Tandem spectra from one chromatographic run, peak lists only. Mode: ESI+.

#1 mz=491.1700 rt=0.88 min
strong (>30%): 188.0708 205.0974
medium (5-30%): 146.0602 181.0721 189.0739
weak (<5%): 86.0966 132.1021 141.0910 144.0810 159.0922 182.0756 203.0221 206.1008 247.1284

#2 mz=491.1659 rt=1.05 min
strong (>30%): 188.0708 205.0974
medium (5-30%): 141.0911 146.0602 181.0721 189.0742
weak (<5%): 99.0805 129.0658 130.0501 144.0809 147.0765 159.0919 206.1008 287.1602

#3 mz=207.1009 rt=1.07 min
strong (>30%): 147.0637 189.0743
medium (5-30%): 119.0687 129.0548 145.0845 146.0602 148.0666 160.0956 162.0552 171.0639 178.0501 190.0765
weak (<5%): 118.0655 179.0536

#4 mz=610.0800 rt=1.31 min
strong (>30%): 188.0708 210.0441 236.0233 254.0338 397.0714 415.0819
medium (5-30%): 192.0333 205.0975 228.0550 272.0443 327.1019 351.0660 353.0805 398.0739

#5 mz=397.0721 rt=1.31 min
strong (>30%): 192.0334 210.0441 236.0232 254.0337
medium (5-30%): 105.0336 128.1072 167.1070 188.0710 228.0547 327.1020 397.0707
weak (<5%): 56.9652 185.1177 272.0445

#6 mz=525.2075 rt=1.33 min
strong (>30%): 188.0708 205.0975
medium (5-30%): 146.0603
weak (<5%): 105.0338 118.0647 132.0809 144.0807 159.0916 189.0741 206.1001 290.1595

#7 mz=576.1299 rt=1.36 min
strong (>30%): 210.0439 236.0231 254.0336 397.0710
medium (5-30%): 192.0332 228.0545 272.0440 327.1015 353.0813 398.0742 415.0816
weak (<5%): 218.0118 255.0369 345.1124

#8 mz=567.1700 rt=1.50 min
strong (>30%): 259.0755 277.0860 303.0734
medium (5-30%): 116.0021 130.0501 142.0178 160.0285 192.0334 206.0491 260.0587 344.1287 479.1971 567.1776
weak (<5%): 134.0126

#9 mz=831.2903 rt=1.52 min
strong (>30%): 259.0755 277.0859
medium (5-30%): 160.0285 192.0334 206.0490 344.1288 479.1964 523.1870 567.1771
weak (<5%): 142.0178 260.0585 260.0795 395.1282 568.1798

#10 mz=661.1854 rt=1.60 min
strong (>30%): 259.0755 277.0860 482.1242
medium (5-30%): 116.0021 134.0129 142.0176 160.0284 192.0337 206.0491 260.0568 321.0759 438.1341
weak (<5%): 97.9915 130.0499

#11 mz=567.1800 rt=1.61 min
strong (>30%): 259.0755 277.0858 303.0737
medium (5-30%): 116.0019 130.0500 142.0177 160.0285 192.0336 206.0493 344.1283 567.1782
weak (<5%): 134.0127 260.0556 479.1969

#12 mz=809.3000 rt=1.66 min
strong (>30%): 255.1018 259.0754 277.0859 545.1926
medium (5-30%): 130.0499 142.0178 160.0284 227.0706 237.0912 273.1122 322.1439 344.1287 457.2125 567.1773

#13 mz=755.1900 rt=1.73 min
strong (>30%): 259.0753 277.0858
medium (5-30%): 160.0283 192.0333 206.0491 260.0588 321.0757 344.1287 479.1970 491.0797 567.1770
weak (<5%): 116.0020 142.0175 523.1868

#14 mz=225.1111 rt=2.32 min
strong (>30%): 109.0649 161.0963 179.1067 189.0911 207.1010 225.1095
medium (5-30%): 91.0543 105.0700 119.0857 133.1013 147.0806 165.0912 167.0706 179.0715

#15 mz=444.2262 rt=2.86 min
strong (>30%): 151.0756 247.1331
medium (5-30%): 85.0286 137.0599 233.1175 265.1435
weak (<5%): 127.0756 152.0791 175.0756 180.0479 198.0586 229.1227 251.1277 365.2332

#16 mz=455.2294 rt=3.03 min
strong (>30%): 279.1932
medium (5-30%): 86.0966 278.1749 279.1573 280.1967 455.2285
weak (<5%): 81.0702 135.1169 199.0213 217.0322 261.1484 261.1833 273.0417 280.1606

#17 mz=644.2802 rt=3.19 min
strong (>30%): 176.0707 180.1020
medium (5-30%): 168.1021 293.1856 305.1854 352.1031
weak (<5%): 108.0808 126.0914 161.0471 177.0742 181.1054 275.1749

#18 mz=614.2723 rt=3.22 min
strong (>30%): 146.0602 168.1021 180.1021 293.1857
medium (5-30%): 305.1852 322.0922
weak (<5%): 108.0808 126.0914 147.0640 150.0913 181.1055 275.1754 294.1897 346.1659

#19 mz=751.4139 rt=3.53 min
strong (>30%): 180.1021
medium (5-30%): 168.1022 293.1857 305.1856 447.2355
weak (<5%): 108.0808 126.0914 150.0915 155.0566 181.0975 275.1750 306.1821 322.1510 448.2383

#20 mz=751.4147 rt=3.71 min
strong (>30%): 180.1021
medium (5-30%): 168.1021 293.1858 305.1855 447.2356
weak (<5%): 126.0914 150.0914 155.0566 181.0972 181.1063 275.1752 306.1819 322.1508 448.2382

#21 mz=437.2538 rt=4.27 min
strong (>30%): 67.0547 81.0702 93.0700 95.0857 107.0857 109.1013 121.1012 437.2507
medium (5-30%): 69.0703 79.0546 97.1014 119.0855 133.1014 135.1168

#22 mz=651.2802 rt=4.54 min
strong (>30%): 180.1022 365.1163
medium (5-30%): 252.0321 333.1270 347.1056 359.1053 366.1177 472.1895 651.2833
weak (<5%): 293.0939 305.0943 329.0932 377.1158 526.1971

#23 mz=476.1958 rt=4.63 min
strong (>30%): 307.1213 325.1323 343.1435 435.1695 453.1800
medium (5-30%): 203.0227 221.0338 283.1215 351.1115 361.1553 369.1227 407.1744 417.1589 471.1907

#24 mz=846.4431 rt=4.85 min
strong (>30%): 119.0857
medium (5-30%): 135.0805 415.2120
weak (<5%): 69.0339 85.0286 107.0857 111.0441 120.0889 129.0547 133.0648 136.0840 147.0653 281.1381 416.2161

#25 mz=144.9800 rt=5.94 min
strong (>30%): 121.9662
medium (5-30%): 62.9295 103.9556 144.9823
weak (<5%): 122.9696

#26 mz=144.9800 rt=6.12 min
strong (>30%): 121.9663
medium (5-30%): 62.9295 103.9557 144.9823

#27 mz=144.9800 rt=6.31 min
strong (>30%): 121.9663
medium (5-30%): 62.9295 103.9557 144.9823
weak (<5%): 80.9395 122.9699

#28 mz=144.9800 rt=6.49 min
strong (>30%): 121.9663
medium (5-30%): 62.9295 103.9557 144.9823

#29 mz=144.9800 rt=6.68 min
strong (>30%): 121.9662
medium (5-30%): 62.9295 103.9556 144.9823
weak (<5%): 122.9698

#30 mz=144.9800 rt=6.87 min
strong (>30%): 121.9663
medium (5-30%): 62.9295 103.9557 144.9823
weak (<5%): 80.9396 122.9699

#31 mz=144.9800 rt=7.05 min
strong (>30%): 121.9663
medium (5-30%): 62.9296 103.9557 144.9824
weak (<5%): 122.9698

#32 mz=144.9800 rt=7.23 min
strong (>30%): 121.9663
medium (5-30%): 62.9295 103.9557 144.9823
weak (<5%): 80.9396 122.9699

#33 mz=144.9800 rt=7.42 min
strong (>30%): 121.9664
medium (5-30%): 62.9296 103.9557 144.9824
weak (<5%): 122.9701

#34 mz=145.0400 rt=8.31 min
strong (>30%): 84.9599 121.9663 122.0193
medium (5-30%): 62.9295 97.0077 100.1121 102.9704 103.9558 120.9809
weak (<5%): 55.0548 56.9653 85.9633 118.0652 126.9721

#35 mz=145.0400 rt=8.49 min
strong (>30%): 84.9599 122.0194
medium (5-30%): 100.1122 102.9704 120.9810 121.9663
weak (<5%): 55.0548 56.9653 62.9295 85.9633 97.0077 103.9558 118.0653 126.9723

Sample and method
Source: Homo sapiens
Instrument: Q Exactive
Preparation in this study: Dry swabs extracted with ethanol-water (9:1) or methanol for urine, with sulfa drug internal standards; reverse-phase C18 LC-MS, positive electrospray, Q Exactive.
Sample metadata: material: urine; method: C18 positive ESI, Q Exactive; clinical group: healthy; extract: methanol
Data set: Amerindians UrbanizationGradient
